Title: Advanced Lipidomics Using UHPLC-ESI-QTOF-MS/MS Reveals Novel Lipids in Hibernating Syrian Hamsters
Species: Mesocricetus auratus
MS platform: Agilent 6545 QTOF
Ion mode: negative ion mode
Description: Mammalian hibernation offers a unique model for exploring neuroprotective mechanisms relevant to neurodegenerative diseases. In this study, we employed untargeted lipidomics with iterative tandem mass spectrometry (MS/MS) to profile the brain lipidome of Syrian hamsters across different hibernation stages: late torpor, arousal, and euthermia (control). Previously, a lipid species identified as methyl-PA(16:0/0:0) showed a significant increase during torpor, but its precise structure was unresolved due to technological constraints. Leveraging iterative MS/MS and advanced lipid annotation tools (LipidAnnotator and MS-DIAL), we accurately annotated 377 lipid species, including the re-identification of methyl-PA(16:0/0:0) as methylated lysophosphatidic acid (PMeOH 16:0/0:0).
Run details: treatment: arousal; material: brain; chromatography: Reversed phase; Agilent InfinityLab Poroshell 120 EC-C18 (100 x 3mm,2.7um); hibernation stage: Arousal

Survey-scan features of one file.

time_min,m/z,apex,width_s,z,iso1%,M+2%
4.09,555.288,2.4e3,5,-,-,-
4.09,637.291,1.9e3,4,1,31,-
4.09,717.569,1.7e3,3,1,42,19
4.09,469.300,1.3e3,21,-,-,-
4.09,839.122,1.0e3,3,-,-,-
4.09,518.298,8.8e2,9,-,-,-
4.09,715.572,8.7e2,3,1,69,-
4.10,407.267,4.0e3,2,1,33,-
4.10,799.108,2.6e3,3,1,50,25
4.10,491.358,1.7e3,4,1,34,-
4.10,394.258,1.3e3,4,-,-,-
4.10,719.292,1.2e3,3,-,-,-
4.10,375.288,1.0e3,3,-,-,-
4.10,619.565,9.8e2,2,-,-,-
4.10,417.277,9.5e2,4,-,-,-
4.10,761.281,8.6e2,4,-,-,-
4.11,466.309,4.5e3,108,-,-,-
4.11,410.272,9.1e2,3,-,-,-
4.12,412.343,3.6e3,3,1,20,-
4.12,405.336,1.2e3,3,-,-,-
4.15,623.561,1.3e3,4,-,-,-
4.15,385.292,1.3e3,3,-,-,-
4.15,433.292,9.0e2,5,-,-,-
4.16,265.253,3.3e3,4,1,25,-
4.16,375.266,2.8e3,3,-,-,-
4.16,377.264,9.8e2,4,-,-,-
4.16,595.529,9.7e2,3,1,44,-
4.16,339.290,9.3e2,4,-,-,-
4.16,401.249,7.8e2,3,-,-,-
4.18,667.587,1.8e3,3,1,59,-
4.18,450.306,8.9e2,5,-,-,-
4.19,403.304,2.9e3,3,1,35,51
4.19,419.261,1.3e3,5,-,-,-
4.19,445.256,8.3e2,22,-,-,-
4.19,477.288,8.3e2,3,1,44,-
4.20,423.309,1.9e3,4,1,46,67
4.22,146.966,2.5e3,17,-,-,-
4.22,655.422,1.3e3,3,1,43,-
4.23,941.003,4.8e3,207,1,23,-
4.23,223.021,1.8e3,14,-,-,-
4.25,297.279,5.6e3,7,1,24,-
4.25,355.320,1.4e3,5,1,26,-
4.25,465.356,8.4e2,4,-,-,-
4.26,176.949,1.2e3,44,-,-,-
4.27,168.835,1.2e3,11,-,-,-
4.28,443.336,4.8e3,3,-,-,-
4.28,381.337,1.8e3,5,1,30,-
4.29,385.310,1.7e3,3,1,31,-
4.29,721.147,8.4e2,2,-,-,-
4.29,266.981,8.2e2,9,-,-,-
4.29,444.261,8.1e2,17,-,-,-
4.30,487.064,3.5e3,4,1,31,18
4.30,485.068,2.7e3,4,1,29,-
4.30,379.314,2.0e3,5,-,-,-
4.30,429.013,1.9e3,116,-,-,-
4.30,450.305,1.6e3,6,-,-,-
4.30,329.046,8.9e2,3,-,-,-
4.31,149.009,5.9e3,3,1,17,11
4.31,297.047,4.2e3,3,1,26,17
4.31,319.230,3.9e3,4,1,19,-
4.31,431.337,1.3e3,4,1,30,-
4.31,446.962,1.1e3,7,-,-,-
4.31,717.007,1.1e3,14,-,-,-
4.31,452.304,8.6e2,6,-,-,-
4.31,430.984,8.1e2,48,-,-,-
4.31,422.996,8.0e2,12,-,-,-
4.31,477.288,3.4e3,5,-,-,-
4.31,293.177,3.3e3,6,1,20,-
4.31,402.306,3.2e3,4,-,-,-
4.31,305.022,3.0e3,198,1,14,-
4.31,507.354,2.5e3,9,-,-,-
4.31,422.313,2.3e3,5,-,-,-
4.31,265.147,2.3e3,4,-,-,-
4.31,182.970,2.2e3,9,-,-,-
4.31,715.608,2.1e3,4,1,36,-
4.31,722.598,1.7e3,3,-,-,-
4.31,759.560,1.7e3,3,1,47,-
4.31,743.600,1.7e3,3,1,55,-
4.31,763.607,1.5e3,4,1,49,-
4.31,345.014,1.4e3,15,-,-,-
4.31,551.012,1.3e3,43,-,-,-
4.31,461.270,1.1e3,4,-,-,-
4.31,457.226,1.0e3,4,-,-,-
4.31,265.007,9.4e2,76,-,-,-
4.31,445.313,8.8e2,2,-,-,-
4.31,388.998,8.4e2,4,-,-,-
4.31,492.969,8.4e2,9,-,-,-
4.31,493.352,8.1e2,3,-,-,-
4.32,297.152,3.2e3,5,1,18,-
4.32,579.393,2.7e3,7,1,44,23
4.32,183.004,1.5e3,78,-,-,-
4.32,487.266,1.5e3,5,1,39,-
4.32,427.017,1.4e3,16,-,-,-
4.32,309.172,1.1e3,9,-,-,-
4.32,799.011,8.7e2,69,-,-,-
4.32,441.032,8.6e2,46,-,-,-
4.32,574.973,8.5e2,7,-,-,-
4.33,451.301,3.6e3,7,-,-,-
4.33,101.933,2.7e3,19,-,-,-
4.34,508.355,1.0e3,8,-,-,-
4.34,478.291,1.0e3,6,-,-,-
4.35,534.356,1.1e3,4,1,44,-
4.35,633.013,8.5e2,17,-,-,-
4.36,408.283,1.5e3,10,-,-,-
4.36,383.315,1.9e3,54,1,28,-
4.36,381.247,9.2e2,20,-,-,-
4.39,401.337,9.9e2,3,-,-,-
4.40,455.277,1.1e3,10,1,48,-
4.43,158.938,1.1e3,34,-,-,-
4.46,174.827,8.3e2,13,-,-,-
4.51,158.974,1.4e3,108,-,-,-
4.53,468.281,2.7e3,6,-,-,-
4.53,317.284,9.5e2,4,-,-,-
4.55,431.336,2.8e3,3,1,23,-
4.55,228.938,2.3e3,40,-,-,-
4.55,1062.018,1.4e3,4,2,77,-
4.56,239.065,1.3e3,22,-,-,-
4.56,469.353,1.1e3,3,-,-,-
4.58,606.379,1.0e3,4,1,45,-
4.58,579.359,1.0e3,5,-,-,-
4.58,629.399,8.9e2,3,-,-,-
4.58,369.336,8.3e2,8,-,-,-
4.59,543.383,4.1e3,3,1,27,13
4.59,397.332,3.3e3,47,1,31,-
4.59,172.830,1.5e3,34,-,-,-
4.59,169.983,1.1e3,27,-,-,-
4.60,143.991,2.1e3,64,-,-,-
4.60,170.832,2.0e3,34,-,-,-
4.62,347.010,3.3e3,198,-,-,-
4.64,352.998,1.1e3,65,-,-,-
4.64,555.259,8.7e2,34,-,-,-
4.66,569.399,1.0e3,4,1,51,-
4.66,468.281,2.5e3,5,-,-,-
4.67,223.021,1.9e3,22,-,-,-
4.67,349.310,1.4e3,3,-,-,-
4.70,188.959,9.0e2,26,-,-,-
4.71,146.966,2.5e3,35,-,-,-
4.71,519.288,1.1e3,32,-,-,-
4.71,148.982,8.4e2,25,-,-,-
4.71,915.598,3.6e3,3,1,63,23
4.71,387.326,2.1e3,3,1,24,-
4.71,421.367,7.7e2,4,-,-,-
4.76,414.358,1.6e3,3,-,-,-
4.79,160.934,1.0e3,36,-,-,-
4.81,793.167,2.3e3,4,-,-,-
4.81,795.165,2.1e3,4,1,73,46
4.81,820.185,1.6e3,3,1,60,65
4.81,869.203,9.3e2,3,-,-,-
4.81,313.077,5.1e3,3,1,32,14
4.81,165.040,4.3e3,4,1,17,12
4.81,149.009,2.6e3,3,-,-,-
4.81,794.167,1.9e3,4,-,-,-
4.81,440.375,1.8e3,4,1,32,-
4.81,870.202,9.3e2,3,1,66,-
4.82,297.046,1.7e3,4,-,-,-
4.82,1240.569,8.1e2,5,2,118,-
4.84,1208.574,1.1e3,5,1,86,-
4.84,1229.578,8.5e2,5,2,116,-
4.85,1219.566,8.4e2,4,2,113,-
4.86,427.342,2.9e3,4,1,39,-
4.86,419.312,2.0e3,4,1,25,-
4.86,1209.076,1.1e3,5,2,83,-
4.86,435.294,8.6e2,4,-,-,-
4.86,1231.067,8.0e2,7,-,-,-
4.90,517.297,1.1e3,36,-,-,-
4.91,957.972,8.0e2,6,2,61,-
4.91,916.471,1.4e3,5,2,116,-
4.93,865.501,2.8e3,3,1,67,17
4.93,383.352,2.1e3,13,1,33,-
4.94,519.347,2.4e3,34,1,42,-
4.95,356.332,1.2e3,4,-,-,-
4.96,336.327,4.2e3,4,-,-,-
4.96,1136.024,2.0e3,4,2,94,-
4.96,1177.022,1.1e3,5,2,102,-
4.96,1095.023,3.4e3,4,2,114,-
4.96,396.347,9.3e2,3,-,-,-
4.97,1084.032,4.9e3,4,2,108,-
4.98,412.351,8.4e2,41,-,-,-
4.99,471.368,1.7e3,4,-,-,-
5.00,564.343,1.2e3,3,1,53,-
5.01,1126.511,2.3e3,5,1,58,58
5.01,1156.019,2.7e3,4,2,110,-
5.01,395.313,2.4e3,10,1,32,-
5.01,411.347,2.3e3,54,-,-,-
5.01,127.054,2.2e3,9,-,-,-
5.01,1167.010,1.9e3,4,2,91,-
5.01,1137.007,9.5e2,3,2,110,-
5.01,1178.008,8.7e2,4,2,92,-
5.01,1197.015,8.5e2,5,2,100,-
5.01,1218.012,7.8e2,6,2,94,-
5.02,1115.019,5.6e3,5,2,123,-
5.02,468.283,4.9e3,3,-,-,-
5.02,482.297,9.5e2,9,-,-,-
5.03,149.978,2.4e3,176,-,-,-
5.03,1126.010,1.8e3,5,1,82,91
5.03,1133.996,1.1e3,3,2,71,-
5.06,447.292,8.0e2,3,-,-,-
5.07,421.308,4.5e3,4,1,30,48
5.07,421.368,9.5e2,3,-,-,-
5.07,669.603,9.5e2,4,-,-,-
